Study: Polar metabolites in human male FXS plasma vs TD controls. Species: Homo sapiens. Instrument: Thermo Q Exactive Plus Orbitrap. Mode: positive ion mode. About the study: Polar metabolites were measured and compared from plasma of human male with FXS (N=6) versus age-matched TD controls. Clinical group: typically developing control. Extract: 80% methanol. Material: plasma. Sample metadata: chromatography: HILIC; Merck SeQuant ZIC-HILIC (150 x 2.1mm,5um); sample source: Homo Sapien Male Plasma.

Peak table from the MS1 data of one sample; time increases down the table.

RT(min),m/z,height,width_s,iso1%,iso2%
4.46,130.097,8.1e4,96,-,-
4.46,168.076,8.0e4,32,-,-
4.46,214.143,6.3e4,20,-,-
4.49,145.097,4.0e5,37,-,-
4.49,140.082,2.0e5,127,-,-
4.49,258.125,1.5e5,13,-,-
4.49,200.237,8.2e4,20,-,-
4.49,212.139,7.9e4,119,-,-
4.49,123.066,7.4e4,14,-,-
4.49,82.066,7.1e4,20,-,-
4.49,208.133,6.9e4,33,-,-
4.51,137.071,2.3e5,189,-,-
4.51,154.097,1.7e5,171,-,-
4.51,128.118,1.5e5,45,-,-
4.51,162.102,1.3e5,53,-,-
4.51,182.129,1.0e5,131,-,-
4.51,176.128,1.0e5,10,-,-
4.51,248.169,9.0e4,56,-,-
4.51,227.064,8.5e4,9,-,-
4.51,177.113,7.1e4,33,-,-
4.51,221.092,6.7e4,40,-,-
4.51,207.113,5.5e4,17,-,-
4.51,238.118,5.1e4,7,-,-
4.53,143.154,3.8e5,27,-,-
4.53,150.077,3.5e5,82,-,-
4.53,145.032,1.6e5,11,-,-
4.53,219.134,1.4e5,14,-,-
4.53,184.108,1.3e5,48,-,-
4.53,155.154,1.1e5,16,-,-
4.53,116.082,9.6e4,124,-,-
4.56,97.076,3.9e5,111,-,-
4.56,122.063,2.9e5,9,-,-
4.56,125.082,2.0e5,102,-,-
4.56,174.112,6.5e4,63,-,-
4.58,114.050,4.1e5,13,-,-
4.58,188.055,2.3e5,20,-,-
4.58,222.112,1.7e5,13,-,-
4.58,199.156,1.2e5,9,-,-
4.58,192.102,1.1e5,14,-,-
4.61,205.082,2.2e5,23,-,-
4.61,105.045,1.7e5,46,-,-
4.61,260.149,1.4e5,16,-,-
4.61,72.045,1.2e5,30,-,-
4.61,210.133,1.0e5,20,-,-
4.61,148.116,9.4e4,99,-,-
4.61,207.017,7.5e4,32,-,-
4.63,281.127,5.1e5,17,-,-
4.63,128.126,2.6e5,10,-,-
4.63,154.053,1.8e5,47,-,-
4.63,165.102,1.7e5,112,-,-
4.63,114.661,1.2e5,10,-,-
4.65,258.170,4.4e5,13,-,-
4.65,289.046,2.5e5,16,-,-
4.65,146.117,1.9e5,36,-,-
4.65,151.086,1.7e5,116,-,-
4.65,296.149,1.4e5,20,-,-
4.65,291.045,1.2e5,13,-,-
4.65,113.477,9.6e4,17,-,-
4.65,347.135,9.1e4,13,-,-
4.65,170.096,8.8e4,144,-,-
4.65,97.179,6.0e4,14,-,-
4.68,230.140,2.6e5,172,-,-
4.68,155.093,2.6e5,23,-,-
4.68,158.030,1.8e5,14,-,-
4.68,85.029,1.7e5,9,-,-
4.68,136.021,1.5e5,74,-,-
4.68,302.196,1.2e5,24,-,-
4.68,99.043,1.0e5,16,-,-
4.70,114.105,5.1e5,17,-,-
4.70,214.099,9.3e4,30,-,-
4.72,114.080,3.7e5,7,-,-
4.72,174.058,2.0e5,11,-,-
4.72,346.090,1.9e5,20,-,-
4.72,194.129,1.7e5,50,-,-
4.72,114.045,1.7e5,11,-,-
4.72,163.098,1.6e5,69,-,-
4.72,182.129,1.4e5,7,-,-
4.72,154.020,1.3e5,16,-,-
4.72,223.107,1.1e5,26,-,-
4.72,255.243,9.9e4,16,-,-
4.72,170.081,9.0e4,53,-,-
4.75,325.153,3.8e5,24,-,-
4.75,114.091,2.7e5,10,-,-
4.75,339.140,1.6e5,10,-,-
4.75,170.117,1.1e5,24,-,-
4.75,168.090,9.6e4,14,-,-
4.77,114.106,1.8e5,14,-,-
4.77,163.042,1.8e5,17,-,-
4.77,130.050,1.6e5,21,-,-
4.77,177.102,1.4e5,57,-,-
4.77,103.021,1.2e5,10,-,-
4.77,222.116,1.1e5,23,-,-
4.77,242.158,9.4e4,20,-,-
4.80,181.053,4.9e5,19,-,-
4.80,131.049,3.4e5,13,-,-
4.80,114.058,3.0e5,20,-,-
4.80,192.069,2.8e5,19,-,-
4.82,210.050,4.6e5,19,-,-
4.82,149.060,3.8e5,16,-,-
4.82,107.049,2.4e5,14,-,-
4.82,163.111,9.4e4,16,-,-
4.82,213.094,7.6e4,20,-,-
4.82,383.217,6.5e4,21,-,-
4.84,144.081,4.6e5,14,-,-
4.84,91.055,3.9e5,57,-,-
4.84,138.055,3.7e5,16,-,-
4.84,154.053,1.7e5,30,-,-
4.84,193.097,1.6e5,83,-,-
4.84,168.113,1.4e5,56,-,-
4.84,244.063,1.3e5,16,-,-
4.84,206.117,1.2e5,19,-,-
4.84,328.138,1.1e5,21,-,-
4.84,207.113,1.0e5,16,-,-
4.84,105.070,1.0e5,21,-,-
4.84,161.096,9.0e4,23,-,-
4.84,127.058,8.8e4,39,-,-
4.84,116.082,8.6e4,29,-,-
4.84,160.061,8.3e4,19,-,-
4.87,150.077,3.8e5,11,-,-
4.87,190.086,2.9e5,11,-,-
4.87,136.087,2.1e5,118,-,-
4.87,175.144,1.7e5,102,-,-
4.87,166.079,1.6e5,9,-,-
4.87,760.581,1.2e5,9,-,-
4.87,187.144,1.2e5,44,-,-
4.87,148.087,9.5e4,44,-,-
4.87,177.138,8.5e4,7,-,-
4.87,225.123,8.1e4,34,-,-
4.87,365.207,7.9e4,20,-,-
4.87,350.120,6.6e4,6,-,-
4.89,120.077,1.6e5,9,-,-
4.89,114.028,1.3e5,7,-,-
4.89,162.102,1.3e5,53,-,-
4.89,190.097,1.3e5,39,-,-
4.89,142.050,1.1e5,189,-,-
4.89,124.039,1.0e5,14,-,-
4.89,421.137,9.9e4,9,-,-
4.89,284.196,9.9e4,19,-,-
4.89,179.093,7.8e4,27,-,-
4.89,238.118,6.2e4,24,-,-
4.89,169.061,5.9e4,14,-,-
4.89,181.108,5.5e4,26,-,-
4.89,71.061,4.7e4,9,-,-
4.91,137.082,1.5e5,31,-,-
4.91,179.118,1.5e5,24,-,-
4.91,132.065,1.4e5,53,-,-
4.91,286.147,1.4e5,14,-,-
4.91,152.082,1.3e5,26,-,-
4.91,132.121,1.3e5,39,-,-
4.91,128.126,1.1e5,39,-,-
4.91,164.118,8.9e4,24,-,-
4.91,213.159,8.0e4,30,-,-
4.91,365.105,8.0e4,19,-,-
4.91,546.487,7.7e4,33,-,-
4.91,182.084,7.6e4,21,-,-
4.94,165.113,2.0e5,188,-,-
4.94,144.065,1.7e5,158,-,-
4.94,170.096,1.0e5,46,-,-
4.94,220.133,8.9e4,19,-,-
4.94,181.141,8.7e4,30,-,-
4.94,206.103,8.6e4,24,-,-
4.94,178.097,8.0e4,34,-,-
4.94,178.072,7.9e4,24,-,-
4.94,177.113,7.9e4,14,-,-
4.94,177.066,7.1e4,16,-,-
4.94,212.105,7.0e4,14,-,-
4.94,108.081,5.8e4,13,-,-
4.94,761.587,5.7e4,10,-,-
4.94,100.087,5.1e4,23,-,-
4.94,119.092,4.9e4,13,-,-
4.96,192.123,1.3e5,17,-,-
4.96,116.090,8.3e4,34,-,-
4.96,188.092,7.4e4,30,-,-
4.96,221.092,5.3e4,7,-,-
4.99,126.066,3.1e5,17,-,-
4.99,151.097,1.1e5,53,-,-
4.99,198.123,1.1e5,39,-,-
4.99,185.128,8.9e4,40,-,-
4.99,261.121,7.8e4,13,-,-
4.99,182.048,7.7e4,21,-,-
4.99,126.077,7.0e4,46,-,-
4.99,206.154,6.3e4,13,-,-
4.99,313.175,6.2e4,16,-,-
5.01,294.154,2.2e5,16,-,-
5.01,278.247,1.2e5,50,-,-
5.01,180.113,1.2e5,27,-,-
5.01,200.092,7.7e4,26,-,-
5.01,200.237,7.3e4,37,-,-
5.01,125.038,6.6e4,13,-,-
5.01,242.130,6.1e4,14,-,-
5.01,210.133,6.0e4,13,-,-
5.03,161.128,3.6e5,19,-,-
5.03,143.118,3.3e5,20,-,-
5.03,521.511,9.4e4,29,-,-
5.03,177.095,6.4e4,9,-,-
5.03,108.045,6.1e4,26,-,-
5.03,147.055,5.9e4,26,-,-
5.03,164.082,5.8e4,13,-,-
5.03,113.090,5.6e4,19,-,-
5.06,250.093,3.4e5,40,-,-
